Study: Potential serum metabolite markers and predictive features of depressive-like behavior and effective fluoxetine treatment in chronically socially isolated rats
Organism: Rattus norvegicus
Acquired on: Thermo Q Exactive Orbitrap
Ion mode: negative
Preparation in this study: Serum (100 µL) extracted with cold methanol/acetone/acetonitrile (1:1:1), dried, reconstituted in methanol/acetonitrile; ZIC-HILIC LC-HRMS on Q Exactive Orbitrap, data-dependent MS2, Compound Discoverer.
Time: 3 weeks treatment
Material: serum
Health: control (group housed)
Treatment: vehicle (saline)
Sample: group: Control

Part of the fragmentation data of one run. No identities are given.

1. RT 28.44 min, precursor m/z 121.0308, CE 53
strong (>30%): 67.457 71.856 75.533 78.927 79.014 84.608 86.341 121.031

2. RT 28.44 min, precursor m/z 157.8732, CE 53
strong (>30%): 57.975
medium (5-30%): 55.392 75.641 143.567

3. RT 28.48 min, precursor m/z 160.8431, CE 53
strong (>30%): 160.843
medium (5-30%): 50.714 69.621 75.766 79.947 91.548

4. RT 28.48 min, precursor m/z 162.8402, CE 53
strong (>30%): 162.840
medium (5-30%): 56.680
weak (<5%): 60.591 67.454 67.942 69.184 72.259 75.025 150.564

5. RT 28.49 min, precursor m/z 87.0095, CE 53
strong (>30%): 65.649 87.009

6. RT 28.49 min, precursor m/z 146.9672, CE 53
strong (>30%): 61.988
weak (<5%): 69.418 72.349 80.086 86.862 106.367

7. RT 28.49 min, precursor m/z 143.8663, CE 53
strong (>30%): 71.845 72.534 73.857 143.867

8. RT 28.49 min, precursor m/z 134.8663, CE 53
strong (>30%): 134.866
medium (5-30%): 52.721 67.468 68.132 75.530 89.026

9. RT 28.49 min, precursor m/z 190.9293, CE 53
strong (>30%): 60.021 69.943 99.112 102.950

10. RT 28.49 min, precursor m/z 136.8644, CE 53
strong (>30%): 65.998 79.556 90.783 93.036

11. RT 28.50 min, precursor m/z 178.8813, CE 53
strong (>30%): 57.976 81.268 148.556 165.053 178.882

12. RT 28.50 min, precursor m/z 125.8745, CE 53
strong (>30%): 86.591 94.193

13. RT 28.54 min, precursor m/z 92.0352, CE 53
strong (>30%): 92.035
medium (5-30%): 50.554 56.354 60.684 70.857 76.236

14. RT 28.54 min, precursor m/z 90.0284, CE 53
strong (>30%): 90.028
medium (5-30%): 54.185 61.891 77.288

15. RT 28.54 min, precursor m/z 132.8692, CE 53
strong (>30%): 132.870
medium (5-30%): 72.384 95.025

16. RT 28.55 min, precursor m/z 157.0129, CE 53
strong (>30%): 55.654 82.990 89.025 96.464 117.960 134.223

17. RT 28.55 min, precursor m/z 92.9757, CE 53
strong (>30%): 58.161 65.014 67.544 71.857 85.562 88.989

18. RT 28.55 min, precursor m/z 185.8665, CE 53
strong (>30%): 57.958 72.518 83.268 85.462 112.695 130.297 131.662 139.873 152.730

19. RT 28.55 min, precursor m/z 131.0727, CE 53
strong (>30%): 53.692 57.300 65.144 91.975 116.769

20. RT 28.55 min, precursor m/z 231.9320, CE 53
strong (>30%): 61.988 135.541

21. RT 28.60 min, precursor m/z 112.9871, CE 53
strong (>30%): 68.996
weak (<5%): 73.202 73.700 75.915 82.599

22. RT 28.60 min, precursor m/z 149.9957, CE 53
strong (>30%): 54.398 64.387 97.436 106.006 130.109 149.996

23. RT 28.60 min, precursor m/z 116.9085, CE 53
strong (>30%): 99.927
medium (5-30%): 74.068 108.008

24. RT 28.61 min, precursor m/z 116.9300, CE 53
strong (>30%): 99.927 116.930
medium (5-30%): 55.896 73.029

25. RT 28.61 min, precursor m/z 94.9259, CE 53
strong (>30%): 60.350 89.097

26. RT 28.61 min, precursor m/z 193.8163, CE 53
strong (>30%): 63.760 108.831 120.144 136.384

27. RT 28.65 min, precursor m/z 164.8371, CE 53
strong (>30%): 83.059 164.838
medium (5-30%): 82.437

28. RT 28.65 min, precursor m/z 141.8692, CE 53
strong (>30%): 66.274 98.029 112.109 141.869

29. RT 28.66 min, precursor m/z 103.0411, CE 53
strong (>30%): 62.196 62.616 67.478 71.566

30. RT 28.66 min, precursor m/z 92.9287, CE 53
strong (>30%): 61.400 62.067 65.015 75.315 80.753 83.807

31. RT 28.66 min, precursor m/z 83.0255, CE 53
strong (>30%): 51.758 71.299 74.043 75.672 83.025

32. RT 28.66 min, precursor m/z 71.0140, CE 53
strong (>30%): 55.765

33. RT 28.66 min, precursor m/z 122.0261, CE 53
strong (>30%): 61.988
medium (5-30%): 50.384 66.725

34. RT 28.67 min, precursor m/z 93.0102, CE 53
strong (>30%): 65.014 93.010
medium (5-30%): 58.984

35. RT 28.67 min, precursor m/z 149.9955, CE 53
strong (>30%): 75.106 76.048 104.279

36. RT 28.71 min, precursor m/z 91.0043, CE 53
strong (>30%): 54.708 81.153

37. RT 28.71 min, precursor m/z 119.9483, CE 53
strong (>30%): 61.988
medium (5-30%): 54.498 68.656 116.627

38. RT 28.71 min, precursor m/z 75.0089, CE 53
strong (>30%): 75.009
medium (5-30%): 55.219 55.603 69.093

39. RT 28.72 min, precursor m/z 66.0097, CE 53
strong (>30%): 66.010
weak (<5%): 57.043

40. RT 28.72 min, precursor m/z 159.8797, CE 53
strong (>30%): 56.131 88.720

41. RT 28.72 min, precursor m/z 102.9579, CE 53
strong (>30%): 55.507 55.550 56.655 63.750 76.570

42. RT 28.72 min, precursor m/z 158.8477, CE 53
strong (>30%): 62.889 71.760 91.976 140.041

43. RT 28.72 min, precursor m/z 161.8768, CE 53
strong (>30%): 57.795 75.415 78.503 80.780 92.688 97.808 100.223 111.493 128.460 161.877

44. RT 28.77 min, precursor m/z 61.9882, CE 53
strong (>30%): 61.988

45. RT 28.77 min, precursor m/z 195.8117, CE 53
strong (>30%): 160.843
medium (5-30%): 71.571 77.715 95.506 99.241 103.846 150.898 195.812

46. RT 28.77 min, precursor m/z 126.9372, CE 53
strong (>30%): 51.096 62.130 62.149 91.973 99.855 115.130

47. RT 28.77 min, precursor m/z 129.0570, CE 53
strong (>30%): 50.061 54.193 67.934 68.798 97.534 113.117

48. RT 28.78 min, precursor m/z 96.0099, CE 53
strong (>30%): 50.003 55.486 56.835 59.879 68.014

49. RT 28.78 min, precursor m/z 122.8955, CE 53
strong (>30%): 54.410 74.408 91.709

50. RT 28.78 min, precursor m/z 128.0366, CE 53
strong (>30%): 54.673 66.132 73.273 74.357 78.053 89.718

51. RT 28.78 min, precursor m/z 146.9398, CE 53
strong (>30%): 61.988
weak (<5%): 57.494 60.338 72.628 89.025 101.691 109.778 145.427

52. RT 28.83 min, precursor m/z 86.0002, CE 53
strong (>30%): 86.000
medium (5-30%): 66.120 66.675 82.311

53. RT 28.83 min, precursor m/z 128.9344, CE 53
strong (>30%): 51.639 53.381 54.164 59.640 75.639 84.944

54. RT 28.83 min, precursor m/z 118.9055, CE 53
strong (>30%): 59.989 62.451 90.838 91.975 99.180

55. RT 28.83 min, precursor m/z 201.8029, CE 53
strong (>30%): 58.568 60.289 63.610 63.629 74.131 88.000 89.827 102.717 128.627 150.982 164.837

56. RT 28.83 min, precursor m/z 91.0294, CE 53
strong (>30%): 54.439 58.121 65.106 67.042 69.829 70.688

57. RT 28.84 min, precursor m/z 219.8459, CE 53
strong (>30%): 60.456 74.201 154.998 219.846
medium (5-30%): 52.606 54.190 69.846 73.406 81.846 83.015

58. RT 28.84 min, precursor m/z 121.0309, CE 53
strong (>30%): 50.182 50.469 54.910 65.272 121.031

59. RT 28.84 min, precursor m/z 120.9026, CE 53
strong (>30%): 58.023 72.098 113.118 118.948

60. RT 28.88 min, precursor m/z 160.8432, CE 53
strong (>30%): 160.843
medium (5-30%): 55.070 78.641 82.198 108.291 123.706 158.937

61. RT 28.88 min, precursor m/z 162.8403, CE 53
strong (>30%): 162.840
medium (5-30%): 62.778 64.701 80.221 103.396 131.613

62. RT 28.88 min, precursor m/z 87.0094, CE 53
strong (>30%): 56.717 71.666 79.206 87.009

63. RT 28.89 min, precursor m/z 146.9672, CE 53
strong (>30%): 61.988
weak (<5%): 78.884 79.049 89.025 98.994

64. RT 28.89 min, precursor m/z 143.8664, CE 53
strong (>30%): 50.316 53.326 66.931 71.321 77.760 83.841 142.009

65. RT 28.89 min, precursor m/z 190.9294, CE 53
strong (>30%): 65.609 75.185 87.600 135.559

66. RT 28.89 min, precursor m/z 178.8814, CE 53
strong (>30%): 53.158 57.975 60.620 67.313 80.284 96.540 101.096 114.495 120.007 138.319

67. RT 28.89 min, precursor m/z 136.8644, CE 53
strong (>30%): 74.964 93.035 106.853 136.865

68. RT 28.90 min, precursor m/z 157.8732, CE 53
strong (>30%): 57.976 61.186 61.723 70.110 86.151 95.348 95.487 99.361 112.511

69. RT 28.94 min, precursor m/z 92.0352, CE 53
strong (>30%): 92.035
medium (5-30%): 57.280 79.730

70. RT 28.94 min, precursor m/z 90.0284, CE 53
strong (>30%): 90.028
medium (5-30%): 53.963 59.089 69.504 82.249

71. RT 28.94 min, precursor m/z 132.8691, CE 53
strong (>30%): 132.869
medium (5-30%): 51.833 73.784 74.052 94.455 99.226

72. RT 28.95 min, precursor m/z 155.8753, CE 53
strong (>30%): 57.975 116.422 135.456
medium (5-30%): 52.050 59.248 66.566 98.524 128.007

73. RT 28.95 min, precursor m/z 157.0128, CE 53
strong (>30%): 51.308 63.718 64.715 68.529 89.025

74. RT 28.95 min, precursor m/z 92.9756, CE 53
strong (>30%): 65.014 68.919

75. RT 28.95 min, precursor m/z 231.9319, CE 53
strong (>30%): 51.677 51.988 61.988 63.241 81.865 99.927 202.452

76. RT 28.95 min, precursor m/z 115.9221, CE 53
strong (>30%): 56.610 57.428 58.454 62.028 75.640 98.050 99.640 99.647

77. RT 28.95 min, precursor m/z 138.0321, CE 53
strong (>30%): 51.211 59.214 60.009 66.522 78.681 91.975 102.021 133.757

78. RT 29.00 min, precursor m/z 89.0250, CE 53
strong (>30%): 89.025
weak (<5%): 71.014 87.009

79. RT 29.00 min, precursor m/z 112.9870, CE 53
strong (>30%): 68.996
medium (5-30%): 112.987
weak (<5%): 87.454 89.874

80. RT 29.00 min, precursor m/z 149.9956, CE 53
strong (>30%): 61.935 106.006 122.001 132.992 149.996

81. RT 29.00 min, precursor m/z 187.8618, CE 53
strong (>30%): 61.988 141.869 159.879
medium (5-30%): 50.953 58.056 91.976

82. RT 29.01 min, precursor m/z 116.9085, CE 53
strong (>30%): 99.927
medium (5-30%): 63.362 68.190 78.198 85.456 99.822

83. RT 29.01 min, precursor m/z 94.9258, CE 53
strong (>30%): 53.977 59.086 66.541

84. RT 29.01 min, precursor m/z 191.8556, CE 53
strong (>30%): 54.028 61.988 91.976 145.018

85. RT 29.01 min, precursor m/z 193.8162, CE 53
strong (>30%): 51.569 53.788 59.867 63.961 72.259 81.384 110.514 123.166

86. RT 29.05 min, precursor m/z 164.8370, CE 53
strong (>30%): 59.265 60.517 69.123 164.837

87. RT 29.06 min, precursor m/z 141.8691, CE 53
strong (>30%): 56.721 60.231 73.626 88.150 98.295 138.841

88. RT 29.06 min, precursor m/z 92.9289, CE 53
strong (>30%): 53.315 57.993 59.377 65.015

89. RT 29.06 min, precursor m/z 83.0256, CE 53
strong (>30%): 83.026
medium (5-30%): 54.602 63.888 65.480

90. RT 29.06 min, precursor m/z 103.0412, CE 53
strong (>30%): 76.763 89.053

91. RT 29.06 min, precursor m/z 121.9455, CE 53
strong (>30%): 61.988
medium (5-30%): 67.034 72.559 73.246 90.139 90.487 103.152 119.184
